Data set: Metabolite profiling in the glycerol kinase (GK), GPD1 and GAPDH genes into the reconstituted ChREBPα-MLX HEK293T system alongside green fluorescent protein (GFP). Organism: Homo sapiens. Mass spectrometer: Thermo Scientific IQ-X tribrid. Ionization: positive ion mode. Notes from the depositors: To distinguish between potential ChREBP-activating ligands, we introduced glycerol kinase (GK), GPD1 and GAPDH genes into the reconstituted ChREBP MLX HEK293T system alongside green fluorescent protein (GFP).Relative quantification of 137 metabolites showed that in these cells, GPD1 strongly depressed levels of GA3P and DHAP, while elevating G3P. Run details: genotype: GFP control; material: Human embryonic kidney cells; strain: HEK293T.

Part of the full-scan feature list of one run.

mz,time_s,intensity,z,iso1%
809.013,500,6.5e4,-,-
857.080,500,6.1e4,-,-
315.059,500,5.8e4,-,-
109.029,500,5.3e4,-,-
127.039,500,4.9e4,-,-
97.029,500,4.4e4,-,-
152.021,500,3.6e4,-,-
634.087,500,3.5e4,-,-
352.093,500,3.4e4,-,-
213.041,501,5.1e5,-,-
290.021,501,2.6e5,-,-
249.999,501,2.5e5,-,-
115.070,501,2.5e5,-,-
216.015,501,1.9e5,-,-
262.104,501,1.6e5,-,-
234.025,501,1.5e5,-,-
231.989,501,1.4e5,-,-
363.188,501,1.2e5,-,-
336.141,501,1.2e5,-,-
133.074,501,1.1e5,-,-
415.123,501,1.1e5,-,-
235.093,501,9.9e4,-,-
423.132,501,9.8e4,-,-
150.058,501,8.8e4,-,-
393.145,501,7.7e4,-,-
91.013,501,6.8e4,-,-
445.062,501,6.6e4,-,-
519.128,501,6.2e4,-,-
841.107,501,5.8e4,-,-
461.036,501,5.4e4,-,-
238.092,501,5.1e4,-,-
284.053,501,4.7e4,-,-
342.080,501,4.4e4,-,-
232.155,501,4.2e4,-,-
157.097,501,3.5e4,-,-
194.033,503,6.1e5,1,4
845.152,503,2.4e5,1,30
325.103,503,1.8e5,-,-
195.017,503,1.4e5,-,-
212.028,503,1.2e5,-,-
405.069,503,1.1e5,-,-
827.082,503,8.2e4,-,-
508.172,503,6.6e4,-,-
114.070,503,6.2e4,-,-
606.146,503,5.9e4,-,-
212.021,503,4.4e4,-,-
211.232,503,3.7e4,-,-
132.083,506,7.6e4,-,-
115.063,506,6.9e4,-,-
114.068,507,9.4e4,-,-
615.155,509,5.6e5,1,21
277.140,509,3.2e5,1,15
239.032,509,2.2e5,1,7
112.051,509,1.9e5,-,-
322.107,509,1.9e5,-,-
131.118,509,1.2e5,-,-
260.136,509,1.2e5,-,-
257.042,509,8.0e4,-,-
282.119,509,7.9e4,-,-
826.191,509,5.5e4,-,-
479.247,509,5.3e4,-,-
264.102,509,5.2e4,-,-
407.160,509,4.7e4,-,-
318.178,509,4.4e4,-,-
347.168,509,4.2e4,-,-
329.194,509,4.0e4,-,-
274.093,510,1.8e5,1,12
292.103,510,1.0e5,-,-
221.077,512,2.0e5,-,-
499.117,512,5.8e4,-,-
454.817,512,4.4e4,-,-
137.082,512,3.8e4,-,-
140.082,512,3.8e4,-,-
336.895,514,5.1e4,-,-
98.984,515,6.4e5,-,-
855.066,515,5.8e5,1,18
379.129,515,5.6e5,1,15
248.088,515,4.3e5,1,7
465.993,515,3.3e5,1,10
102.128,515,2.8e5,-,-
349.055,515,2.4e5,-,-
305.081,515,2.4e5,-,-
146.981,515,2.3e5,-,-
196.961,515,2.3e5,-,-
416.861,515,2.2e5,-,-
450.019,515,1.9e5,-,-
631.977,515,1.7e5,-,-
85.076,515,1.7e5,-,-
261.120,515,1.6e5,-,-
645.960,515,1.6e5,-,-
469.106,515,1.4e5,-,-
192.033,515,1.3e5,-,-
611.103,515,1.2e5,-,-
107.008,515,1.1e5,-,-
414.885,515,9.4e4,-,-
639.073,515,9.1e4,-,-
418.205,515,8.5e4,-,-
194.048,515,8.1e4,-,-
451.241,515,7.9e4,-,-
173.021,515,7.5e4,-,-
114.063,515,7.4e4,-,-
287.034,515,7.1e4,-,-
547.985,515,6.8e4,-,-
613.160,515,6.5e4,-,-
745.913,515,6.4e4,-,-
109.076,515,5.9e4,-,-
567.971,515,5.9e4,-,-
107.011,515,5.7e4,-,-
373.030,515,5.6e4,-,-
118.123,515,5.4e4,-,-
287.070,515,5.3e4,-,-
100.063,515,5.2e4,-,-
310.096,515,5.2e4,-,-
299.101,515,5.2e4,-,-
137.046,515,5.0e4,-,-
664.117,515,5.0e4,-,-
96.056,515,4.3e4,-,-
203.007,515,4.2e4,-,-
454.034,515,4.1e4,-,-
129.102,515,4.1e4,-,-
259.958,515,3.9e4,-,-
488.004,515,3.9e4,-,-
198.097,517,3.0e5,-,-
279.048,517,2.6e5,-,-
348.071,517,2.3e5,1,7
142.027,517,1.5e5,-,-
233.042,517,8.4e4,-,-
393.145,517,7.1e4,-,-
428.072,517,5.5e4,-,-
311.091,518,3.7e4,-,-
428.065,518,3.6e4,-,-
356.102,520,6.2e4,-,-
323.091,520,6.1e4,-,-
413.117,521,1.2e5,-,-
202.071,521,1.2e5,1,10
291.119,521,7.7e4,-,-
437.135,521,4.8e4,-,-
639.125,521,4.4e4,-,-
187.072,523,6.0e4,-,-
102.055,526,6.6e5,1,4
70.065,526,6.4e5,-,-
102.128,526,4.9e5,-,-
182.081,526,4.9e5,1,12
74.060,526,4.5e5,-,-
126.022,526,4.5e5,-,-
133.074,526,4.4e5,-,-
84.045,526,4.1e5,-,-
204.123,526,3.9e5,-,-
104.107,526,3.6e5,1,7
83.060,526,3.4e5,-,-
608.090,526,3.0e5,-,-
155.082,526,2.8e5,-,-
86.060,526,2.3e5,-,-
324.060,526,2.1e5,-,-
349.118,526,2.1e5,1,16
110.027,526,2.0e5,-,-
170.058,526,2.0e5,-,-
159.077,526,1.9e5,-,-
160.133,526,1.7e5,-,-
216.064,526,1.7e5,-,-
309.130,526,1.4e5,-,-
664.117,526,1.4e5,-,-
158.154,526,1.4e5,-,-
261.037,526,1.3e5,-,-
133.061,526,1.1e5,-,-
114.055,526,1.1e5,-,-
375.225,526,1.1e5,-,-
419.178,526,1.1e5,-,-
222.030,526,1.1e5,-,-
206.056,526,1.0e5,-,-
290.146,526,1.0e5,-,-
172.153,526,1.0e5,-,-
119.090,526,9.6e4,-,-
167.082,526,9.5e4,-,-
218.139,526,8.8e4,-,-
157.097,526,8.8e4,-,-
219.098,526,8.5e4,-,-
330.074,526,8.1e4,-,-
220.118,526,8.0e4,-,-
346.021,526,7.8e4,-,-
319.162,526,7.7e4,-,-
144.102,526,7.7e4,-,-
348.141,526,7.6e4,-,-
283.020,526,7.6e4,-,-
179.049,526,6.8e4,-,-
260.053,526,6.5e4,-,-
170.081,526,6.5e4,-,-
141.066,526,6.4e4,-,-
465.184,526,6.4e4,-,-
287.053,526,6.3e4,-,-
106.050,526,6.1e4,-,-
105.074,526,6.1e4,-,-
319.073,526,5.9e4,-,-
243.074,526,5.8e4,-,-
346.048,526,5.7e4,-,-
97.029,526,5.7e4,-,-
117.068,526,5.6e4,-,-
352.093,526,5.5e4,-,-
282.119,526,5.5e4,-,-
180.087,526,5.4e4,-,-
367.137,526,5.3e4,-,-
185.092,526,5.2e4,-,-
176.103,526,5.1e4,-,-
136.076,526,4.9e4,-,-
232.155,526,4.7e4,-,-
757.090,526,4.6e4,-,-
239.106,526,4.5e4,-,-
245.114,526,4.2e4,-,-
165.055,526,4.2e4,-,-
115.050,526,4.0e4,-,-
72.044,526,3.7e4,-,-
233.059,526,3.6e4,-,-
372.319,526,3.5e4,-,-
239.149,526,3.5e4,-,-
243.027,528,6.1e5,1,7
379.129,528,4.5e5,1,13
264.040,528,2.4e5,-,-
367.118,528,2.3e5,-,-
277.104,528,2.2e5,-,-
145.050,528,1.7e5,-,-
246.080,528,7.3e4,-,-
98.984,528,7.0e4,-,-
298.994,528,6.3e4,-,-
166.073,528,4.7e4,-,-
99.044,528,4.2e4,-,-
127.039,528,3.6e4,-,-
233.114,529,1.4e5,-,-
264.102,531,1.9e5,-,-
322.107,531,1.9e5,-,-
354.124,531,1.7e5,-,-
109.029,531,1.6e5,-,-
869.534,531,6.3e4,-,-
228.089,531,6.0e4,-,-
941.659,531,5.9e4,-,-
207.006,531,3.9e4,-,-
263.054,531,3.8e4,-,-
228.110,531,3.6e4,-,-
98.071,533,6.0e5,-,-
124.087,533,4.7e5,-,-
304.162,533,1.7e5,1,12
941.828,533,9.8e4,3,116
942.078,533,8.3e4,-,-
173.056,533,5.8e4,-,-
134.045,534,1.0e5,-,-
176.038,534,5.7e4,-,-
338.077,536,5.0e5,-,-
102.055,536,4.4e5,-,-
250.094,536,3.9e5,1,13
88.022,536,3.5e5,-,-
561.198,536,3.1e5,1,26
160.043,536,2.8e5,1,8
348.071,536,2.2e5,-,-
250.051,536,2.1e5,-,-
941.909,536,2.0e5,-,-
184.049,536,2.0e5,-,-
445.143,536,1.8e5,-,-
278.995,536,1.8e5,-,-
941.994,536,1.5e5,-,-
451.168,536,1.5e5,-,-
912.165,536,1.4e5,1,36
262.140,536,1.4e5,-,-
177.069,536,1.4e5,-,-
175.054,536,1.3e5,-,-
468.122,536,1.2e5,-,-
941.742,536,1.2e5,2,58
360.141,536,8.5e4,-,-
869.687,536,8.3e4,-,-
276.994,536,8.2e4,-,-
185.116,536,7.7e4,2,35
869.456,536,7.1e4,-,-
447.068,536,6.9e4,-,-
228.112,536,6.9e4,-,-
205.064,536,6.8e4,-,-
501.062,536,6.8e4,-,-
136.043,536,6.8e4,-,-
170.093,536,6.6e4,-,-
173.092,536,6.2e4,-,-
190.053,536,5.8e4,-,-
99.785,536,5.8e4,-,-
110.071,536,5.6e4,-,-
305.135,536,5.4e4,-,-
296.117,536,5.2e4,-,-
264.090,536,5.1e4,-,-
434.163,536,5.0e4,-,-
280.990,536,4.9e4,-,-
206.048,536,4.6e4,-,-
165.114,536,4.6e4,-,-
103.131,536,4.5e4,-,-
99.787,536,4.4e4,-,-
182.191,536,4.3e4,-,-
222.199,536,4.2e4,-,-
138.066,536,3.9e4,-,-
942.410,536,3.8e4,-,-
310.114,537,4.7e5,1,11
178.053,537,1.4e5,-,-
239.070,537,3.9e4,-,-
613.160,537,3.8e4,-,-
224.073,539,2.4e5,-,-
276.156,539,2.3e5,1,10
232.141,539,1.0e5,-,-
103.087,539,6.3e4,-,-
223.055,539,4.5e4,-,-
243.074,540,4.9e5,1,7
262.051,540,2.8e5,-,-
492.009,540,2.2e5,1,11
272.053,540,1.4e5,1,30
237.016,540,6.1e4,-,-
219.006,540,5.2e4,-,-
365.113,540,5.0e4,-,-
789.130,542,2.2e5,1,26
97.029,543,6.4e4,-,-
116.073,543,5.1e4,-,-
422.037,545,5.4e5,1,9
124.087,545,3.3e5,-,-
567.063,545,1.3e5,-,-
605.019,545,1.2e5,-,-
589.045,545,8.1e4,-,-
809.012,545,7.3e4,-,-
154.990,545,5.7e4,-,-
307.033,545,5.1e4,-,-
274.972,545,4.0e4,-,-
323.091,545,3.6e4,-,-
74.096,546,5.1e5,1,5
90.091,546,3.4e5,-,-
98.071,546,3.3e5,-,-
273.037,546,2.1e5,1,8
277.103,546,1.5e5,-,-
482.997,546,1.3e5,-,-
103.087,546,1.2e5,-,-
291.119,546,1.1e5,-,-
500.024,546,1.1e5,-,-
134.045,546,9.9e4,-,-
177.051,546,9.2e4,-,-
85.076,546,6.8e4,-,-
119.082,546,4.6e4,-,-
114.069,546,4.1e4,-,-
504.967,548,6.1e4,-,-
236.164,548,3.8e4,-,-
318.041,550,1.4e5,-,-
338.102,550,9.2e4,-,-
234.077,553,6.4e4,-,-
250.082,553,5.8e4,-,-
290.146,553,4.2e4,-,-
364.066,554,3.9e5,-,-
291.130,554,2.0e5,1,12
99.055,554,2.0e5,-,-
100.112,554,1.2e5,-,-
95.060,554,1.0e5,-,-
538.084,554,8.2e4,-,-
228.113,554,6.9e4,-,-
112.087,554,6.8e4,-,-
266.056,554,5.4e4,-,-
152.057,554,4.9e4,-,-
188.176,554,4.8e4,-,-
113.964,556,4.5e4,-,-
98.071,558,7.4e4,-,-
348.141,559,5.1e5,-,-
158.027,559,3.6e5,-,-
303.048,559,2.6e5,1,7
905.736,559,1.8e5,-,-
766.778,559,1.8e5,-,-
766.625,559,1.7e5,-,-
905.827,559,1.6e5,-,-
334.125,559,1.6e5,-,-
830.258,559,1.6e5,3,214
417.163,559,1.5e5,-,-
375.116,559,1.5e5,-,-
311.971,559,1.2e5,-,-
295.997,559,1.2e5,-,-
228.087,559,1.2e5,-,-
306.077,559,1.2e5,-,-
766.856,559,1.1e5,-,-
767.010,559,1.0e5,-,-
766.470,559,1.0e5,-,-
712.153,559,8.8e4,-,-
442.966,559,7.3e4,-,-
996.609,559,7.1e4,-,-
132.079,559,6.6e4,-,-
114.068,559,6.5e4,-,-
362.120,559,6.1e4,-,-
426.993,559,6.1e4,-,-
766.547,559,5.5e4,-,-
767.165,559,4.9e4,-,-
321.059,559,4.9e4,-,-
903.650,559,4.5e4,-,-
905.554,559,4.2e4,-,-
250.988,559,4.2e4,-,-
228.117,559,4.1e4,-,-
426.092,559,3.9e4,-,-
313.177,559,3.7e4,-,-
985.891,559,3.7e4,-,-
122.081,559,3.6e4,-,-
830.509,561,4.4e5,-,-
830.342,561,2.5e5,3,140
766.702,561,1.6e5,-,-
190.108,561,1.5e5,-,-
830.843,561,1.4e5,-,-
427.096,561,1.1e5,-,-
352.093,561,8.3e4,-,-
712.010,561,6.7e4,-,-
